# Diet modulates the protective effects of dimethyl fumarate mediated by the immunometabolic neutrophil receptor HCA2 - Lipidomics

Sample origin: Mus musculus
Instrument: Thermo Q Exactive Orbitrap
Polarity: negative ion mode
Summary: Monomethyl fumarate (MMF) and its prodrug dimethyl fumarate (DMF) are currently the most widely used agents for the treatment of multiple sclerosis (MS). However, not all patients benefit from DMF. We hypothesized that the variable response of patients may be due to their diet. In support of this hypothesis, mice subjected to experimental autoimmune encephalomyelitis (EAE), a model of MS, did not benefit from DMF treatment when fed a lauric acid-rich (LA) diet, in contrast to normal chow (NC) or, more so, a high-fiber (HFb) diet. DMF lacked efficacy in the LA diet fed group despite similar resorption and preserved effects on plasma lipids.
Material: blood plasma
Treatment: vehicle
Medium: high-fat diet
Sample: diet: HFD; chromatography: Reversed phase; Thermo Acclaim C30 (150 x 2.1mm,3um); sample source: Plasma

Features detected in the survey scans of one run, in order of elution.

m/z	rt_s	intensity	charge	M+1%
1063.497	492	4.3e5	-	-
804.519	492	2.6e5	1	60
1710.083	492	2.5e5	-	-
808.512	492	2.2e5	-	-
1778.065	492	1.8e5	-	-
778.541	492	1.3e5	-	-
1004.508	495	5.2e5	1	57
784.550	495	4.8e5	1	44
909.552	495	3.0e5	-	-
1720.073	495	1.9e5	1	65
1570.108	495	1.5e5	-	-
1638.095	495	1.5e5	-	-
758.534	495	1.3e5	-	-
1089.487	495	7.0e4	-	-
1221.782	498	6.0e5	1	97
806.496	498	4.3e5	-	-
1072.495	498	3.7e5	-	-
844.572	498	1.3e5	-	-
1054.523	501	6.1e5	1	50
846.530	501	4.4e5	-	-
1122.511	501	3.1e5	-	-
1702.115	501	2.8e5	-	-
1571.104	501	2.5e5	1	93
1674.094	501	2.4e5	1	117
882.548	501	1.9e5	-	-
1632.119	504	5.9e5	1	80
1529.127	504	5.6e5	1	91
894.587	504	4.8e5	1	55
1606.103	504	4.5e5	1	100
1503.111	504	3.8e5	1	101
1794.107	504	3.4e5	1	50
2497.662	504	3.3e5	1	49
770.510	504	3.1e5	-	-
810.566	504	3.0e5	-	-
1597.114	504	2.8e5	-	-
1860.081	504	2.5e5	1	67
602.483	504	2.1e5	-	-
1544.093	504	2.1e5	1	77
2506.656	504	1.3e5	-	-
2597.644	504	1.2e5	-	-
1586.105	507	7.0e5	1	77
2392.661	507	6.4e5	-	-
558.461	507	5.8e5	-	-
2461.664	507	5.2e5	-	-
840.532	507	4.9e5	1	52
1792.093	507	4.7e5	-	-
688.493	507	4.6e5	-	-
791.591	507	4.2e5	-	-
737.538	507	4.1e5	-	-
2494.651	507	3.9e5	-	-
1757.086	507	3.8e5	1	105
2394.665	507	3.7e5	-	-
764.557	507	3.0e5	-	-
2430.677	507	2.6e5	-	-
2529.652	507	2.5e5	1	124
1620.123	507	2.3e5	-	-
755.544	507	2.3e5	-	-
932.564	507	2.0e5	1	81
834.566	507	1.8e5	-	-
2452.664	507	1.7e5	-	-
2471.647	507	1.5e5	-	-
1825.075	507	1.2e5	-	-
2508.657	507	1.2e5	-	-
1722.084	507	1.1e5	-	-
820.572	511	5.7e5	-	-
1647.131	511	4.6e5	1	101
1750.120	511	3.7e5	1	82
1654.095	511	3.0e5	1	72
2563.639	511	2.2e5	-	-
867.550	511	2.2e5	-	-
806.534	511	1.9e5	-	-
780.519	511	1.4e5	-	-
362.167	511	1.2e5	-	-
2565.649	511	1.1e5	-	-
1020.521	511	1.1e5	-	-
1827.085	511	9.0e4	-	-
690.509	515	6.2e5	1	50
1715.115	515	2.8e5	-	-
847.592	515	1.9e5	-	-
1589.194	517	6.3e5	-	-
771.520	517	5.8e5	-	-
1012.551	517	5.5e5	1	50
1080.540	517	2.2e5	-	-
1626.100	523	5.9e5	-	-
713.560	527	6.2e5	-	-
2526.642	527	4.9e5	1	102
1633.115	527	4.2e5	-	-
1622.136	530	8.2e5	1	86
1744.094	530	5.9e5	1	102
908.564	530	3.8e5	-	-
747.516	530	3.1e5	-	-
2404.692	530	2.3e5	-	-
940.534	530	1.7e5	-	-
843.548	534	6.1e5	-	-
2306.671	534	3.5e5	-	-
896.602	538	7.3e5	-	-
847.535	538	6.7e5	-	-
1653.111	540	7.9e5	-	-
2435.668	540	4.2e5	-	-
2410.656	540	3.6e5	-	-
390.032	544	4.9e5	-	-
390.282	544	4.7e5	-	-
884.564	544	4.2e5	-	-
257.629	544	3.5e5	-	-
279.233	546	8.0e5	-	-
742.470	546	7.9e5	-	-
794.532	546	7.5e5	1	53
1550.096	546	7.4e5	-	-
1604.145	546	5.7e5	1	107
802.705	546	5.2e5	-	-
802.307	546	4.4e5	-	-
1552.096	546	3.9e5	-	-
671.466	546	3.6e5	-	-
2331.683	546	3.3e5	1	155
773.535	550	7.4e5	-	-
561.488	550	7.3e5	-	-
819.549	550	5.4e5	1	76
689.560	550	4.1e5	-	-
260.527	550	3.6e5	-	-
260.415	550	2.6e5	-	-
828.642	554	8.0e5	-	-
806.496	554	6.6e5	-	-
834.564	554	5.3e5	-	-
828.682	554	4.6e5	-	-
293.176	554	4.1e5	-	-
769.501	554	3.7e5	-	-
1601.148	554	3.4e5	1	78
263.417	554	1.5e5	-	-
872.602	558	7.8e5	1	60
2463.701	558	6.4e5	1	101
845.569	558	2.6e5	-	-
1748.124	561	6.4e5	1	110
818.544	561	5.0e5	-	-
2505.686	561	4.0e5	1	154
2531.672	561	2.9e5	1	81
2479.658	561	2.4e5	1	159
877.577	561	1.9e5	-	-
848.545	564	6.4e5	1	48
361.163	564	4.7e5	-	-
1696.094	564	3.7e5	1	95
904.609	564	2.7e5	1	57
1591.073	564	2.2e5	-	-
895.550	564	1.3e5	-	-
1624.152	567	7.9e5	1	59
1476.857	567	2.4e5	-	-
1746.107	567	1.7e5	-	-
1598.135	567	1.5e5	1	120
1649.165	570	7.9e5	1	101
988.552	570	5.7e5	1	54
933.580	570	5.3e5	1	71
1704.138	570	4.1e5	1	119
787.576	570	3.7e5	-	-
1742.156	570	3.1e5	-	-
2389.744	573	6.5e5	1	125
2513.704	573	6.4e5	1	94
1728.141	573	5.5e5	-	-
1730.149	573	4.5e5	-	-
842.547	573	4.0e5	1	51
2469.723	573	3.1e5	1	91
2489.703	573	3.0e5	1	80
1667.117	573	2.8e5	-	-
2443.711	573	2.5e5	1	157
2487.698	573	1.9e5	-	-
869.568	573	1.4e5	-	-
2511.697	573	1.3e5	1	165
2555.675	577	6.5e5	1	130
2421.726	577	6.0e5	1	139
2500.693	577	5.7e5	-	-
2546.677	577	5.5e5	1	130
911.562	577	5.0e5	-	-
2453.698	577	4.7e5	1	54
2568.673	577	4.3e5	1	73
2601.647	577	4.1e5	1	165
2450.696	577	3.4e5	1	101
730.541	577	3.2e5	-	-
967.551	577	3.1e5	-	-
2540.687	577	2.7e5	-	-
2427.679	577	2.0e5	-	-
2542.670	577	1.2e5	-	-
862.596	581	7.4e5	1	56
1737.113	581	6.8e5	1	118
2578.648	581	4.5e5	-	-
1698.149	581	3.9e5	-	-
985.470	581	3.8e5	-	-
1862.071	581	3.7e5	-	-
1631.193	581	3.3e5	1	83
2638.662	581	2.1e5	-	-
2518.672	581	1.7e5	1	70
2646.637	581	1.5e5	-	-
1664.173	585	5.7e5	1	61
1686.170	585	5.3e5	1	114
808.512	585	4.6e5	1	43
1731.159	585	3.3e5	-	-
1089.513	585	3.1e5	-	-
813.576	585	2.9e5	-	-
1805.098	585	2.7e5	1	73
1831.115	585	2.5e5	1	71
2627.654	585	1.8e5	-	-
1798.134	585	1.7e5	-	-
2630.652	585	1.5e5	-	-
